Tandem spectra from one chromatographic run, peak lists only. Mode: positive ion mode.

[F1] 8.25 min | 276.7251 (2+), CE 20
41.0372,49.5
45.0324,49.5
53.0383,100.0
56.0560,50.5
91.0541,60.2
97.0280,47.6
138.0853,46.6
151.1112,52.4
160.0891,60.2
183.1149,44.7
202.0630,50.5
210.1477,52.4
223.1692,67.0
343.3034,88.3

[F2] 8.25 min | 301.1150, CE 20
45.0328,34.2
57.0332,27.9
60.0802,52.1
67.0534,29.9
69.0673,35.5
85.0280,42.8
128.0497,29.9
167.0743,27.2
211.0860,24.3
227.1194,23.6
241.0946,31.6
241.1424,55.8
255.1103,100.0
256.0938,72.1

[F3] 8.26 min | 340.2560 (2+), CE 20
100.1112,23.0
128.0699,14.2
141.1135,15.3
182.1521,60.5
199.1781,13.0
209.1630,40.7
210.1468,91.8
213.1751,66.7
227.1732,64.6
276.7261,28.5
326.2767,21.6
343.3030,100.0
344.3049,15.3
452.3544,26.3

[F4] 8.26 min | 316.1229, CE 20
41.0390,18.6
43.0176,8.8
43.0538,12.5
53.0381,27.7
55.0169,22.4
60.0806,15.9
107.0479,27.7
121.0628,22.6
123.0426,100.0
128.0606,9.9
133.0617,10.1
149.0585,63.3
187.0742,8.6
279.0974,9.3

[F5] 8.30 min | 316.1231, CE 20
43.0537,18.3
53.0378,31.3
67.0533,17.6
77.0378,13.1
105.0683,13.8
107.0489,11.0
121.0645,10.7
123.0429,100.0
124.0470,17.7
149.0578,62.1
157.0642,9.2
161.0586,26.8
279.1002,11.6
297.1076,11.3

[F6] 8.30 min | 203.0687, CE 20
43.0537,41.2
44.0486,24.2
46.0058,29.7
54.0410,22.4
55.0168,40.0
55.0540,41.8
56.0367,32.1
59.0498,26.0
63.0360,26.7
115.0522,100.0
143.0830,23.6
146.0355,33.3
159.0420,33.3
203.0657,41.8

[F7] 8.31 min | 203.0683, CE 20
43.0185,21.4
43.0545,33.3
52.0301,30.3
53.0401,37.8
57.0331,24.4
59.0727,25.4
65.0361,24.9
79.0527,28.4
115.0510,100.0
128.0593,26.9
132.0578,44.3
159.0777,26.4
162.0633,23.4
171.0411,41.8

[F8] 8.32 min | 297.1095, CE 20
41.0385,50.6
44.0587,26.8
48.7511,28.1
53.0380,100.0
60.0442,31.6
67.0553,26.4
69.0688,29.4
83.0123,28.1
124.0465,39.0
138.0911,34.2
149.0582,81.4
171.1145,35.9
218.0750,28.6
270.2272,28.1

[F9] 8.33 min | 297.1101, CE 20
41.0392,89.3
43.0183,48.8
47.7055,51.2
53.0378,57.1
65.0371,38.7
81.0694,81.5
115.0531,47.0
117.0686,49.4
121.0632,100.0
123.0432,95.8
142.0762,54.8
149.0578,96.4
187.1458,48.2
269.2225,54.2

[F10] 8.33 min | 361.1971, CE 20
41.0381,45.5
43.0535,37.6
55.0541,55.6
60.0807,42.1
67.0526,42.1
85.0276,41.0
153.0695,42.1
171.0867,37.6
197.1297,40.5
229.1578,43.8
241.1584,36.5
283.1886,100.0
315.1927,43.8
361.1985,56.2

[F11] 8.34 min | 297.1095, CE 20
41.0401,19.9
42.0332,19.9
85.0274,19.4
91.0543,18.9
107.0493,27.3
119.0887,15.5
128.0606,21.0
149.0598,100.0
168.0491,18.4
169.1010,14.7
175.1114,15.0
183.1131,24.7
279.2073,18.1
297.1085,21.3

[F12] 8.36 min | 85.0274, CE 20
43.7173,100.0
47.1492,100.0
49.1030,100.0
66.8895,100.0

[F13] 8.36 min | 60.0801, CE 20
44.0137,87.9
60.0807,100.0

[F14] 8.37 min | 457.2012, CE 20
117.0496,6.4
121.0626,6.4
147.1195,7.7
149.0576,7.1
152.0485,9.0
155.0655,6.2
203.1439,10.2
240.0897,8.5
281.1694,100.0
282.1756,8.2
283.1162,15.1
328.1417,6.6
448.2321,6.4
457.1985,19.5

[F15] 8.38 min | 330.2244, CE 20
55.0185,10.8
55.0537,20.1
57.0328,10.1
57.0692,10.2
60.0802,43.2
67.0549,13.4
69.0705,17.0
81.0704,29.4
85.0271,23.3
123.1167,17.8
151.0751,11.0
219.1384,10.8
271.1491,9.9
330.2252,100.0

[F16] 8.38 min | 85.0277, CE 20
44.0482,100.0
49.7394,47.4
54.4483,47.4
63.5428,47.4

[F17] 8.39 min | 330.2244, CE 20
41.0383,24.4
43.0548,9.2
55.0541,33.1
57.0331,35.4
57.0698,11.6
60.0806,46.1
81.0692,34.9
84.0810,10.1
85.0274,28.7
113.0570,9.2
123.1166,9.2
130.0764,9.3
253.1957,12.8
330.2256,100.0

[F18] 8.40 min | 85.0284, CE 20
41.0389,100.0
43.1817,12.3
43.6259,12.3
57.9927,12.3
61.7773,12.3
62.7596,12.3
74.1396,12.3

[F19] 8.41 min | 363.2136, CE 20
43.0177,50.9
46.0739,44.5
55.0534,86.7
61.0253,48.0
76.0382,83.3
121.0649,49.1
135.1160,100.0
145.1004,42.8
157.0997,61.3
163.1115,71.1
251.1980,80.9
309.1831,48.6
327.1937,88.4
363.2151,78.0

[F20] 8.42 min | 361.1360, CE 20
41.0386,69.3
43.0197,58.4
53.0382,75.9
55.0552,74.5
76.0379,84.7
121.0643,90.5
133.1013,57.7
199.1237,59.9
200.0932,80.3
246.0770,84.7
251.1963,93.4
269.2072,56.9
273.1202,100.0
301.1166,64.3

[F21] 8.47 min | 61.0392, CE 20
50.6570,26.5
53.0011,100.0
56.1029,26.5

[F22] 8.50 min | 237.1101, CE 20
41.0385,71.7
43.0174,78.3
43.0547,41.7
53.0379,87.5
55.0179,43.3
57.0331,38.3
67.0520,100.0
70.0354,41.7
72.0804,40.8
78.9955,54.2
109.1004,40.8
138.0614,55.0
149.1300,50.0
159.0792,39.2

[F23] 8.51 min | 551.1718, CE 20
159.0784,6.8
174.0666,9.0
189.0891,23.1
201.0887,8.2
219.0992,100.0
220.1028,12.7

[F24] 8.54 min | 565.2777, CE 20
59.0497,5.2
135.1136,4.8
169.0597,4.2
171.0605,4.1
238.1771,4.2
293.1448,16.1
294.1462,9.5
331.2242,4.3
389.2475,100.0
390.2510,24.3
521.7181,4.4
565.2798,62.8

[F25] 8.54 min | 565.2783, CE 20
152.0274,4.4
171.0546,4.1
267.0714,5.6
276.1168,4.3
293.1445,6.0
294.1454,10.2
331.1684,4.2
331.2226,8.9
389.2466,100.0
390.2511,17.9
391.2468,4.1
445.9033,4.4
565.2778,46.4

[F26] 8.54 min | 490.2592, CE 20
142.0631,4.3
170.0579,100.0
171.0615,11.4
245.0898,7.9
490.2579,10.0

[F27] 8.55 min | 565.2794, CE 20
293.1454,10.2
389.2469,100.0
390.2513,10.9
565.2775,52.9

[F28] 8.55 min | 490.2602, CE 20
115.0530,5.7
170.0588,100.0
171.0616,11.2
245.0931,6.9
314.2303,6.0
490.2608,13.1

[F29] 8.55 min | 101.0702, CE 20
53.0386,100.0
56.0496,42.4
63.0224,61.2
82.9865,10.6

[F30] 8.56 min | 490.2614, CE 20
115.0534,9.1
170.0585,100.0
171.0619,17.0
245.0901,11.0
314.2303,9.5
490.2593,15.9

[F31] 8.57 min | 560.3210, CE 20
57.0319,11.5
59.0492,100.0
117.0894,16.2
151.0463,5.1
170.0580,5.4
175.1308,16.8
181.1039,6.0
291.2160,8.4
293.1451,22.2
331.2235,11.9
367.2644,67.4
368.2712,14.6
525.2826,8.1
560.3219,8.3

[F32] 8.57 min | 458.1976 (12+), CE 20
60.0827,14.1
74.0219,8.0
113.0217,8.4
115.0522,13.3
127.0736,10.4
143.0490,8.2
151.0744,100.0
201.0534,51.8
247.1304,31.9
248.1331,9.8
265.1422,33.1
304.0854,9.1
414.2945,19.4
460.2166,11.8

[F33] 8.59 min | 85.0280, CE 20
49.7749,11.5
56.0490,100.0
71.5334,11.5
81.3183,11.5

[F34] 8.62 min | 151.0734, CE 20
41.0380,100.0
44.7143,10.7
46.7615,10.7
53.0381,46.4
55.0167,52.4
67.0529,16.7
94.1729,10.7
100.0279,72.6
123.0770,39.3
123.2023,10.7

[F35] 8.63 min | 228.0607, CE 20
45.0334,57.6
53.0392,63.6
55.0183,72.7
55.0298,59.1
57.0689,66.7
60.0793,63.6
105.0640,100.0
128.0611,81.8
129.0679,69.7
163.1091,72.7
170.0567,54.5
181.0850,72.7
211.0780,56.1
214.0965,84.9

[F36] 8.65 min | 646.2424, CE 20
103.0529,4.7
131.0477,100.0
132.0504,12.4
206.0794,62.2
207.0825,8.1
265.1433,5.7

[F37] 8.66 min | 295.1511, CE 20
43.0165,77.3
53.0379,64.4
81.0331,78.8
81.0687,64.4
115.0532,69.0
119.0835,76.5
128.0612,100.0
154.0761,97.0
159.1149,69.0
185.0933,59.1
185.1288,72.0
227.1415,69.0
239.1386,64.4
277.1961,82.6

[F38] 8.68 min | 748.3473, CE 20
103.0521,5.6
131.0477,100.0
132.0513,12.6
169.1218,4.4
180.1007,5.9
206.0793,80.7
207.0840,15.1

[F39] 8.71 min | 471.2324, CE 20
43.0174,48.2
43.0536,50.9
45.0321,53.6
95.0521,49.1
123.0775,68.8
134.0963,67.9
135.0775,51.8
161.0798,56.2
177.0867,50.0
241.1187,53.6
294.1725,58.1
296.2069,80.4
338.0135,60.7
471.2366,100.0

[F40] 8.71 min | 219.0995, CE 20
41.0391,55.2
42.0407,28.1
43.0189,26.6
55.0169,44.8
55.0532,47.8
67.0539,32.0
91.0506,27.6
115.0537,85.7
128.0639,30.5
163.0724,41.9
174.0667,100.0
174.0896,34.0
189.0910,55.7
219.0973,28.1

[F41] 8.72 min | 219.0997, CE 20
43.0555,83.6
45.0417,86.6
107.0866,67.2
115.0536,89.6
131.0465,82.1
131.0828,70.2
141.0643,85.1
145.0660,71.6
158.0700,70.2
160.0840,65.7
173.0564,100.0
188.0949,98.5
190.0943,71.6
219.0969,88.0

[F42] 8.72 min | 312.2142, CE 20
41.0383,12.2
43.0175,10.2
55.0538,9.4
57.0330,12.8
60.0801,29.4
67.0536,26.8
69.0697,15.6
85.0278,100.0
123.1161,7.3
151.1104,11.1
154.0768,7.2
253.1411,27.2
295.2015,8.0
312.2143,52.7

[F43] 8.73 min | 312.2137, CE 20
41.0383,9.4
43.0174,13.0
55.0532,6.1
57.0326,12.2
60.0803,39.5
67.0535,26.5
69.0687,7.6
81.0698,7.4
85.0275,100.0
109.0990,7.6
123.1148,6.7
131.0841,5.7
253.1416,28.2
312.2142,55.0

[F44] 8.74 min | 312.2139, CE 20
41.0386,14.0
43.0171,19.8
55.0531,13.5
60.0806,69.5
67.0535,45.9
85.0276,100.0
105.0687,15.5
109.1006,16.7
129.0687,13.3
133.1007,17.4
151.1101,13.5
253.1412,52.7
254.1415,14.7
312.2145,63.8

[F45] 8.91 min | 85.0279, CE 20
44.2447,100.0

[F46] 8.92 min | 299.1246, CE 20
43.0173,36.5
53.0389,46.2
77.0380,26.0
105.0694,59.0
106.0699,27.8
107.0479,100.0
115.0543,40.6
131.0850,29.2
133.0643,90.3
145.0664,28.8
183.0764,25.3
195.0519,28.8
235.1140,26.7
263.1030,35.1

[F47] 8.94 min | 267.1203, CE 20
41.0386,29.5
43.0537,32.4
45.0339,24.3
55.0168,100.0
55.0540,50.5
71.0497,17.9
116.0599,18.1
117.0688,22.4
153.0531,19.8
163.0754,17.9
165.0536,21.2
185.0936,19.3
193.1301,17.4
203.1039,21.4

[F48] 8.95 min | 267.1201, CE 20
43.0176,50.9
43.0545,13.7
45.0328,23.8
55.0173,100.0
55.0548,16.5
56.0478,12.7
121.0711,12.7
147.0419,15.1
147.0795,16.7
149.0947,18.6
161.0941,13.7
165.0546,22.0
231.1015,12.7
267.1223,25.2

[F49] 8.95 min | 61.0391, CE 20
45.9482,100.0

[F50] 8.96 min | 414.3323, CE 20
41.0372,2.9
47.0681,3.1
55.0544,6.7
57.0701,3.7
67.0568,3.1
86.0947,4.3
121.0661,3.3
143.0827,3.8
163.1439,3.5
221.1517,6.8
237.1426,5.9
239.1602,5.5
269.0785,2.9
414.3322,100.0

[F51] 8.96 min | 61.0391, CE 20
48.0143,100.0
58.9156,100.0

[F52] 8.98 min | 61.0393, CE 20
42.7192,100.0

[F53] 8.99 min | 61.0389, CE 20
61.0076,100.0

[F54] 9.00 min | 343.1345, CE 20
44.0506,56.6
44.0577,100.0
55.0536,69.8
57.0761,51.9
61.0394,52.8
74.0600,77.3
85.0269,84.0
111.0407,51.9
167.1050,83.0
169.0834,99.1
184.0404,82.1
198.1466,95.3
260.1625,52.8
273.1654,65.1

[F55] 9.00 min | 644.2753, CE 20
45.0409,4.7
161.0466,14.5
168.0967,5.3
176.0685,100.0
177.0730,8.3
180.0995,22.3
181.1033,7.2
293.1826,21.0
294.1830,5.1
305.1826,32.0
306.1867,5.0
341.1430,6.4
352.1004,14.1
468.2473,18.0

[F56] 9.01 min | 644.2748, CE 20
176.0692,100.0
177.0646,6.1
177.0738,7.4
180.0998,73.7
293.1830,36.5
305.1845,36.6
306.1835,10.3
337.2523,6.2
341.1460,16.7
352.1007,24.1
467.2296,9.9
468.2478,8.6
469.2474,9.5
642.2598,9.2

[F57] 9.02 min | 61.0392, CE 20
44.0505,100.0

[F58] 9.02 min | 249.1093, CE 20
41.0389,25.7
55.0539,100.0
56.0568,22.8
57.0335,15.1
99.0435,16.9
131.0468,19.1
141.0727,18.0
153.0548,17.7
161.1305,18.0
175.0389,21.0
181.1209,16.9
203.1058,18.8
207.1003,27.6
218.1050,16.5

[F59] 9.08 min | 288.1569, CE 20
41.0399,36.0
43.0179,48.3
43.0565,28.6
52.9031,35.5
55.0174,63.5
55.0535,33.5
57.0697,37.9
67.0547,31.5
115.0530,72.9
123.0433,28.1
183.1730,100.0
203.0683,95.1
243.1094,35.5
288.1582,59.1

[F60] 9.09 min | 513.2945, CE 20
46.0647,7.3
85.0409,8.0
119.0855,8.0
144.1010,9.9
160.0741,5.5
213.0530,7.4
233.1535,6.5
258.1465,7.4
293.2098,6.7
319.2221,6.2
333.2015,6.6
335.2182,7.0
336.2132,7.7
513.2939,100.0

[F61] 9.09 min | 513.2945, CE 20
43.0207,5.2
58.0640,8.3
69.0698,6.8
119.0835,5.6
129.0675,5.1
133.0987,5.3
144.0992,7.5
159.1136,6.0
239.1752,5.7
242.1361,10.9
289.2108,5.8
336.2134,10.1
378.2602,5.3
513.2943,100.0

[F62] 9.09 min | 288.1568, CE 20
41.0382,71.4
43.0181,33.5
43.0541,57.7
55.0542,52.7
67.0537,40.6
72.0806,50.0
137.0576,59.9
141.0686,40.6
171.0439,35.7
183.1727,100.0
203.0700,72.5
204.0691,40.1
242.1521,31.3
288.1559,55.5

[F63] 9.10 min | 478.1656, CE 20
115.0514,16.1
136.0738,5.0
143.0470,5.2
171.0432,18.1
173.1306,5.3
201.0528,100.0
202.0613,6.6
202.1660,5.5
284.2554,5.2
285.1807,6.4
302.1359,26.0
302.1727,6.3
303.1959,7.2
478.1679,32.4

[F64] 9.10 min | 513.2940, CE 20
43.0538,10.0
45.0332,6.8
55.0543,7.1
60.0793,10.5
70.0618,5.4
117.0685,5.1
130.0835,6.2
133.0991,9.3
148.0948,6.4
157.1003,5.9
321.2385,5.8
333.2028,5.3
336.2201,8.3
513.2936,100.0

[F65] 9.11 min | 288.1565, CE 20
41.0386,46.8
43.0181,40.6
54.0431,26.4
55.0538,89.0
62.0606,26.4
67.0543,33.7
115.0530,100.0
131.0502,33.7
131.0838,51.2
132.0552,31.3
155.0866,44.3
183.1717,30.9
203.0690,95.5
288.1556,98.8

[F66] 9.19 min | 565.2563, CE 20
41.0389,2.9
57.0687,1.7
74.0678,2.2
86.0952,2.2
199.0197,2.6
215.1789,1.7
275.1738,1.9
296.1428,1.9
301.2119,1.7
373.2354,1.8
389.2262,19.8
390.2295,6.4
391.2079,1.8
565.2559,100.0

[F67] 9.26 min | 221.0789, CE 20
41.0385,100.0
42.0346,35.3
51.0221,56.5
53.0026,24.6
55.0540,45.9
67.0564,41.8
69.0690,30.3
72.9370,36.1
105.0666,32.0
128.0604,82.8
139.1092,32.8
159.1171,43.4
161.0574,84.4
175.0777,22.9

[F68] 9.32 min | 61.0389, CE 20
46.3240,100.0
50.3365,100.0
56.9703,100.0

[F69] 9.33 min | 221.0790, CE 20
41.0381,41.4
43.0538,38.8
51.0223,47.4
55.0542,75.0
56.9632,37.1
57.0334,62.1
69.0691,46.6
77.0376,45.7
91.0534,80.2
105.0681,40.5
115.0531,100.0
117.0679,37.9
121.1006,47.4
175.0754,50.0

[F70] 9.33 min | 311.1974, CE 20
41.0383,83.8
57.0319,46.3
60.0442,46.3
68.0581,43.4
69.0686,54.4
85.0270,100.0
105.0698,47.8
119.0817,54.4
154.0745,69.1
168.0907,43.4
185.0925,44.1
199.1115,62.5
223.1684,41.9
311.1952,65.4

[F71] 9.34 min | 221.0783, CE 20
43.0168,60.8
45.0318,100.0
53.0392,98.3
57.0320,55.8
67.0543,48.3
88.0633,50.0
107.0850,50.8
115.0519,70.8
144.0798,59.2
159.1170,39.2
161.1322,47.5
163.1456,52.5
173.0569,53.3
177.1008,60.8

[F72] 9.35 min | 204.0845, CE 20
41.0381,74.1
55.0178,77.6
58.0761,81.1
89.0375,58.6
103.0516,50.0
116.0604,100.0
117.0716,58.6
133.0988,79.3
145.0623,70.7
147.0794,67.2
149.0941,46.6
190.0959,68.9

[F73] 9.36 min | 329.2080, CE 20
41.0388,13.0
43.0169,10.8
55.0538,9.0
67.0541,8.3
85.0275,10.0
105.0695,9.2
131.0838,12.8
149.1316,10.6
171.1160,8.6
229.1217,8.8
269.1856,9.4
271.2054,12.8
311.1982,14.8
329.2063,100.0

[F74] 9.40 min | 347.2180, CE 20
43.0537,30.1
45.0328,33.3
70.0647,36.5
70.0718,29.6
81.0693,42.5
83.0841,46.8
171.0795,34.4
173.0583,29.0
206.1279,31.2
218.0753,29.6
251.1984,28.0
253.1894,44.6
329.2116,53.2
347.2195,100.0

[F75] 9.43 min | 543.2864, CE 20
44.0131,29.0
61.0391,100.0
141.0148,10.8
228.1003,8.8
253.1934,8.7
254.1977,14.2
271.2036,56.9
272.2060,20.8
289.2123,11.5
307.2250,9.8
312.2030,9.4
330.2089,12.2
348.2199,9.5
367.1479,9.1

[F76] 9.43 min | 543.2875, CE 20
44.0127,7.6
61.0393,100.0
97.0628,7.5
145.0986,6.7
147.1160,8.0
161.0924,8.4
161.1300,6.5
175.1087,6.0
213.1610,7.0
253.1949,16.4
271.2034,31.4
289.2126,18.9
348.2230,6.8
429.2228,6.4

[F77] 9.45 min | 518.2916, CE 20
43.0166,22.7
85.0267,64.7
93.0670,24.5
97.0993,21.9
117.0715,19.8
135.0439,22.7
157.1035,21.9
173.0600,21.6
199.1682,27.0
283.1877,37.4
317.2070,22.3
342.2601,90.6
343.1159,28.8
518.2903,100.0

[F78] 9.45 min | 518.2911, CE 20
60.0797,19.2
85.0271,27.2
107.0090,10.8
130.0625,10.4
135.0491,13.9
156.0824,13.5
158.1060,11.2
181.1582,12.3
195.1003,10.4
325.1404,10.4
342.2105,12.3
342.2609,79.7
343.2643,20.9
518.2902,100.0

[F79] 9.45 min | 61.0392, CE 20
58.0957,100.0

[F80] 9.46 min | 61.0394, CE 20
42.3379,100.0
47.4280,100.0

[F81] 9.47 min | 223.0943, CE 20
43.0526,67.6
51.0226,42.8
55.0180,45.7
57.0712,60.9
67.0534,100.0
69.0688,67.6
81.0312,40.0
94.0741,43.8
109.1004,43.8
121.0262,50.5
148.0478,45.7
149.0203,81.9
162.0911,53.3
178.1196,47.6

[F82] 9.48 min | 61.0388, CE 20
41.0088,100.0
45.2668,100.0
51.6259,100.0
58.5302,100.0

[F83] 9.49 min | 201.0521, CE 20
41.0382,75.0
43.0188,79.2
55.0534,86.1
56.9407,82.0
64.7474,12.5
66.5173,12.5
77.8899,12.5
109.0998,38.9
112.1635,12.5
128.0632,55.6
143.0458,50.0
145.0981,91.7
167.0858,76.4
201.0516,100.0

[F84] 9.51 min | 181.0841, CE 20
43.0187,43.0
45.0324,43.8
53.0019,100.0
53.0380,87.7
53.9300,7.9
67.0545,43.0
120.0773,46.5
152.0582,62.3
179.0475,7.9

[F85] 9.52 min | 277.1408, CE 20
43.0172,100.0
43.0539,30.7
55.0534,68.7
56.0204,20.8
67.0533,90.7
79.0524,22.0
105.0693,26.5
121.0990,20.4
129.0610,19.8
132.0652,18.2
137.0953,28.8
158.9726,27.8
165.0898,88.8
231.1351,31.6

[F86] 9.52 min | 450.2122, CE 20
43.0542,87.5
55.0549,93.0
61.0383,78.1
81.0695,93.8
95.0843,89.8
121.0986,71.9
135.0764,78.1
161.1311,81.2
179.1412,75.8
181.0850,92.2
223.1711,71.9
255.2083,75.0
257.1555,93.0
274.1815,100.0

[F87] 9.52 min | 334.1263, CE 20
43.0170,22.5
52.1941,9.8
55.0533,15.3
69.0694,15.5
73.0279,14.8
115.0522,29.8
116.0570,23.4
117.0704,10.2
123.1165,10.5
143.0835,12.4
171.0424,10.2
201.0530,100.0
202.0561,15.7
223.1639,13.1

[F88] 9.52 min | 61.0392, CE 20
50.9550,100.0

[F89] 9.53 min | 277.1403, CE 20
41.0389,28.9
43.0178,53.4
43.0538,19.8
53.0388,38.1
55.0180,29.5
55.0535,53.8
119.0858,24.5
133.0990,19.2
143.0848,19.0
158.9726,23.3
165.0895,100.0
213.1257,19.0
226.0972,17.3
241.1234,17.5

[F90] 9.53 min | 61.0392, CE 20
43.9898,100.0

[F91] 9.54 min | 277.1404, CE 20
43.0179,35.0
43.0562,16.2
55.0537,72.0
67.0548,20.3
79.0502,15.2
107.0489,13.7
137.0955,29.3
165.0901,100.0
173.0934,17.5
215.1039,22.9
217.1190,21.8
231.1351,17.1
241.1198,43.4
277.1377,13.7

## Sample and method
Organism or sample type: Homo sapiens
Mass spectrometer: Bruker TIMS tof MS
Preparation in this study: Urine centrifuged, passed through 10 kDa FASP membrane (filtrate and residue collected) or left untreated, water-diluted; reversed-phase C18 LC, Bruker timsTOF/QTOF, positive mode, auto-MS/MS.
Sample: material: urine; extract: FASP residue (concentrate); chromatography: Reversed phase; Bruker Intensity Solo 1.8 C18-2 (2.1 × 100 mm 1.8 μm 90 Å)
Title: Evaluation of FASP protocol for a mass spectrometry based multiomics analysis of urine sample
